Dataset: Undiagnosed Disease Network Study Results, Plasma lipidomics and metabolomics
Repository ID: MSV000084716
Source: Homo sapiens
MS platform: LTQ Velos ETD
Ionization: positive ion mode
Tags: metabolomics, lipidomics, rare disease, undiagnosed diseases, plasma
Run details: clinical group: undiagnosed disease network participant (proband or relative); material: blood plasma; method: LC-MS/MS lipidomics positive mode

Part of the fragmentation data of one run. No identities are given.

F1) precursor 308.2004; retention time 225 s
strong (>30%): 128.9527 170.9881 176.0932 218.1599 290.0840
medium (5-30%): 102.0817 210.1629 248.0880 272.1024 291.2385 299.2155
weak (<5%): 99.0324 117.0054 118.9315 123.9646 143.0952 144.0567 154.8287 162.1064 163.1289 166.8925 169.0256 172.0141 184.1899 193.1651 201.2075 203.2541 205.0484 220.9278 238.0701 239.9875 244.8416 249.1461 266.2031 277.0694 289.1905

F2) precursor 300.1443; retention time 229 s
strong (>30%): 282.2042 283.2455
medium (5-30%): 168.1408 194.2453 209.8673 215.2454 223.1327 242.1077 244.2584
weak (<5%): 96.0490 109.0972 110.0172 123.0624 130.0480 142.8637 154.1951 155.1119 158.9511 160.0916 162.0103 165.0268 188.0156 198.1329 199.1340 201.8002 209.0558 219.1099 239.9770 243.1602 253.2974 256.2155 258.2398 258.8792 265.2066 271.0724 283.9508

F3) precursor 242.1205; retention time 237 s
strong (>30%): 184.0215 196.0987 224.2559 225.1588
medium (5-30%): 129.9012 154.1091 168.1602 175.1003 181.1808 182.2089 189.0478 193.0988 200.0818 201.2576 206.2392 207.1907 210.1127 214.1334
weak (<5%): 81.0548 82.9675 95.1157 109.0532 112.1069 121.0958 128.0039 134.8939 142.0920 150.9863 155.0550 169.2165

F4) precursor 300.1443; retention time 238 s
strong (>30%): 282.3420 283.1897
medium (5-30%): 240.2079 254.2169
weak (<5%): 97.1256 98.9540 106.0113 112.1069 114.1244 131.9998 137.0651 145.0527 147.0894 156.0336 161.1812 165.0515 167.1071 168.0432 172.0773 195.0583 197.1742 205.1827 211.1374 212.1648 222.1286 228.1845 229.1415 230.2234 231.1670 232.0579 238.0603 241.1813 244.2464 265.2894 268.2494 277.0016

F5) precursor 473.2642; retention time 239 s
strong (>30%): 437.2604 455.2813
medium (5-30%): 223.1752 255.1035 317.3227 325.2276 327.2089 341.0938 357.1210 371.2093 374.7733 389.0602 391.3033 399.1023 409.2296 413.0967 413.7669 415.2209 417.1417 419.3928 427.2077 437.9989 441.0858 454.4951 456.1760
weak (<5%): 261.1661 281.2413 293.1096 297.1676 322.9543 329.1205 339.2153 353.1466 359.1710 411.2192 420.1312

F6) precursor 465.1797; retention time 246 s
strong (>30%): 387.0945 409.0317 433.0472
weak (<5%): 331.1120 369.1885 377.0821 408.1550 429.2509 447.2797 448.1756

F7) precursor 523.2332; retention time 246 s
strong (>30%): 362.8411 442.8078 460.8187
medium (5-30%): 91.0982 92.8610 102.9573 106.9121 182.9600 183.1183 192.9572 205.1700 227.9540 246.8619 282.7401 287.6905 330.7636 372.0086 380.8543 433.1597 465.1790

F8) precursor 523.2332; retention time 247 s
strong (>30%): 465.1797 505.2946
medium (5-30%): 277.2452 306.9303 395.3731 403.1523 425.0466 438.4323 455.3910 463.1492 464.1011 478.9889 485.2182 504.5847 508.0503 511.9862 513.9474
weak (<5%): 164.9741 192.1335 262.9236 293.1775 319.1967 347.3066 373.3809 375.2643 405.1657 407.0238 413.1958 417.2759 427.4003 429.2488 434.2497 460.0864 494.3383 496.8165 506.3467

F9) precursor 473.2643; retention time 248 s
strong (>30%): 119.0859 224.8217 271.1304 355.9003 357.1467 360.0655 371.1649 408.9543 409.1756 455.3567
medium (5-30%): 93.9251 94.8813 98.9196 103.9843 243.9283 309.2537 353.4115

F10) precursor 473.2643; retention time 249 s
strong (>30%): 437.1371 455.2760
medium (5-30%): 122.9287 165.1646 209.1527 251.0746 255.0244 267.0763 269.1351 308.2695 313.1518 329.0993 341.1464 343.2395 353.2245 357.0768 371.0365 375.0045 377.2487 385.4221 391.0884 393.3405 396.3601 399.1324 409.2590 410.1082 413.0438 413.8265 415.1082 426.1802 427.2834 431.7439 438.4099 441.2318 443.2149 456.3376

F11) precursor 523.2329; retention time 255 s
strong (>30%): 465.1099
medium (5-30%): 279.2002 403.3116 424.9832 463.1741 487.0847 505.3365
weak (<5%): 111.0893 132.9112 174.9815 221.0238 249.1708 251.2105 295.2550 303.1831 335.2699 336.3776 340.2927 351.1241 363.3398 365.3754 367.2451 393.2375 407.1212 409.3441 438.3266 451.3841 459.7430 475.3105 483.5551 485.0780 488.0349 489.2275 490.0375 491.2873 506.3639

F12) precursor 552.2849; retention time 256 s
strong (>30%): 391.7947 471.7610
medium (5-30%): 178.1810 489.7729 540.0481
weak (<5%): 95.0862 126.9295

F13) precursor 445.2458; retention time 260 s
strong (>30%): 445.2448
medium (5-30%): 100.9113 145.1037 197.0781 271.2083 284.8701 300.1445 307.0790 341.0150 364.8393 381.1737 401.3239 409.3115 415.7382 427.3180

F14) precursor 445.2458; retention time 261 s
strong (>30%): 427.2968 429.0557
medium (5-30%): 255.1946 271.1475 346.9877 373.3463 385.1418 386.8898 399.3112 409.2628 428.2189 436.1144 436.8446
weak (<5%): 128.1054 173.1577 176.9498 211.1846 237.1891 239.2302 249.0393 285.0054 307.0918 325.1432 329.2065 333.1273 334.2162 340.9182 343.1463 345.1878 357.2007 358.2957 385.9814 389.1175 401.2537 402.9578 409.9991

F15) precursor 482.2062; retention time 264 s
strong (>30%): 123.8386 386.0573 402.8332 409.1089 426.1160 464.7971
medium (5-30%): 119.8549 284.3344 326.7012 402.7862 423.1019

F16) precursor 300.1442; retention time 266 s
strong (>30%): 90.1164 216.1944 254.1635 272.2487 282.1904 283.2901
medium (5-30%): 99.1095 103.0239 113.9556 119.1530 123.0701 143.9985 168.1442 184.1054 199.1706 214.7701 217.9925 233.8030 240.1869 242.2580 243.1403 247.2522 250.1012 250.7249 258.1323 265.0233 268.2557
weak (<5%): 95.9852 101.1300 109.0804 140.0994 177.0857 227.1644 253.1271 256.0814 259.2829

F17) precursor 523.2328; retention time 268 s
strong (>30%): 465.0657
medium (5-30%): 449.2247 463.2048 505.3851
weak (<5%): 246.1937 277.0963 295.3121 298.2538 311.1335 330.6695 347.2836 355.1501 362.6815 365.0077 372.2097 383.1356 387.1179 391.2087 425.1679 433.1893 438.7144 443.0379 455.2943 459.3234 462.5117 465.7843 480.3525 485.1792 486.6931 487.3765 491.3260 492.2749 504.4413

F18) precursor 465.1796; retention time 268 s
strong (>30%): 387.1253 433.0597
medium (5-30%): 409.0396
weak (<5%): 331.1590 376.9919 386.2856 408.1112 447.2346

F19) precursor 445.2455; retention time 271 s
strong (>30%): 387.0481 427.0792 427.8718 429.0154
medium (5-30%): 195.1873 203.0809 230.2298 238.8371 271.2231 275.1593 285.0610 297.2150 299.1240 311.2178 321.1191 333.0555 341.2006 347.1297 385.1948 388.0302 401.2019 409.2083 412.2375 436.6711
weak (<5%): 166.0675 205.1236 244.0223 307.3777 313.2178 325.2519 329.0983 351.2518 372.0245 373.1116 409.9954 411.1850

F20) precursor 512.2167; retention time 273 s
strong (>30%): 495.1669
medium (5-30%): 494.1919
weak (<5%): 126.1526 262.1577 290.1944 312.2675 394.1963 412.1307 413.8605 419.2456 427.0871 441.8980 444.2057 448.7951 451.2795 452.3951 454.3390 475.0195 476.1168 482.8507 496.3128 503.5502 504.2855

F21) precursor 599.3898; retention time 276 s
strong (>30%): 184.1103 298.1952 499.2442
medium (5-30%): 166.0541 216.0502 302.2696 385.2346 467.3608 581.1550
weak (<5%): 159.1106 185.0492 212.9321 217.0588 242.0839 299.1075 367.0995 416.1923 448.8914 459.3440 468.1007 479.1707 487.3161 500.5121 501.4448 504.2954 514.9555 517.2587 539.1111 541.2256 543.2910 563.2162 564.1698 568.8763 582.2925 590.8273 599.3898

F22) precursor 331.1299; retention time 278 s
strong (>30%): 174.9783 231.0645 275.0817
medium (5-30%): 83.0706 101.0535 180.9828 227.0898 313.1899
weak (<5%): 99.0374 186.1824 207.1303 208.1972 215.0639 231.8740 233.2727 235.2040 239.0415 243.1711 245.1644 253.1792 269.2849 271.2788 272.2568 285.2091 295.1838 301.1436 303.2469

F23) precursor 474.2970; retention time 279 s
strong (>30%): 387.0585 455.3394 456.2361 457.2019
medium (5-30%): 226.0509 251.0755 358.2722 371.2235 372.9625 376.7115 389.0376 390.2267 392.2306 413.6682 416.1528 418.1811 419.3311 427.2868 435.9195 437.3659 438.3756 439.2858
weak (<5%): 122.9816 143.0571 197.0846 273.1585 307.1807 343.3178 359.3112 362.0318 367.1028 381.2461 412.1921 414.8913 417.0204 465.2352

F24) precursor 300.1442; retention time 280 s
strong (>30%): 282.1562 283.1436
medium (5-30%): 89.9509 116.1412 140.0412 164.2108 164.9373 176.0343 193.1084 201.2038 202.1109 212.0888 230.1959 242.2070 243.1035 250.0270 253.2693 258.0471 264.1217 264.9844
weak (<5%): 86.0736 117.0715 120.0731 140.8675 142.9409 157.1667 158.0421 168.0166 197.9375 200.0328 255.0977 256.1308 267.0275 268.0414 270.0431 284.3475

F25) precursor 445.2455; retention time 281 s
strong (>30%): 427.3212 429.1313 436.7990
medium (5-30%): 101.0180 121.0768 155.8582 190.1400 209.2590 211.0828 223.2114 233.1913 240.9736 257.1980 297.2458 299.1453 313.2999 323.7863 329.3326 341.2234 341.9290 346.9956 353.3406 382.1891 387.3449 399.2943 403.2764 409.3299 435.6992
weak (<5%): 284.9958 325.1962 333.2137 351.2235 385.1257 386.2086 395.3094 417.4524

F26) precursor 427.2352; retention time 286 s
strong (>30%): 328.8341
medium (5-30%): 226.8851 306.8517 427.2336
weak (<5%): 101.0595 104.9264 111.0441 129.0544 132.9855 144.0315 181.1692 239.0449 241.8843 288.8623 303.3560 346.8445 409.3082

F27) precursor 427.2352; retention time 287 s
strong (>30%): 269.0872 328.7616 409.1736
medium (5-30%): 111.0505 128.9976 141.0126 176.9390 185.0508 195.1490 251.1748 265.0778 282.1976 287.0858 295.2141 297.1274 315.2092 343.1365 365.3232 367.1605 381.3242 391.2729 410.1537 418.7737
weak (<5%): 101.0768 164.8306 192.9795 209.1379 237.1625 267.1375 279.1819 293.2181 341.9155 364.2967 369.1147 383.2947 385.2338

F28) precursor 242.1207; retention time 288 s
strong (>30%): 182.1490 224.0779 225.0781
medium (5-30%): 80.9910 101.9856 106.0295 125.8953 130.8363 165.2122 169.0371 178.0691 183.1549 184.0653 187.2125 189.1315 196.1052 197.1136 199.0459 201.0157 207.1450 213.0312 214.2451
weak (<5%): 125.0952 128.1466 129.8861 139.9651 141.0637 151.9246 156.9739 160.0976 169.9950 179.9576 202.0382

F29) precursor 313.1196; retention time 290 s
strong (>30%): 83.0238 257.0294
medium (5-30%): 174.9415 227.0352 295.1730
weak (<5%): 228.2339 231.0312 239.2246 253.1865 267.2568 271.0194 277.1069 283.1176 296.1656

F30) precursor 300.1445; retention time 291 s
strong (>30%): 90.0531 282.2113 283.1520
medium (5-30%): 80.9928 95.0554 104.9759 106.0278 124.9509 140.0741 151.9822 164.1177 168.0806 178.1720 182.8267 200.0341 221.9257 232.1841 240.2165 251.0876 255.1558 258.0903 264.0576 268.2501 272.7996 280.1920 281.0983
weak (<5%): 100.0916 147.0352 188.0081 202.2269 216.0848 237.1275 241.1232 243.9637 254.2662 265.0804
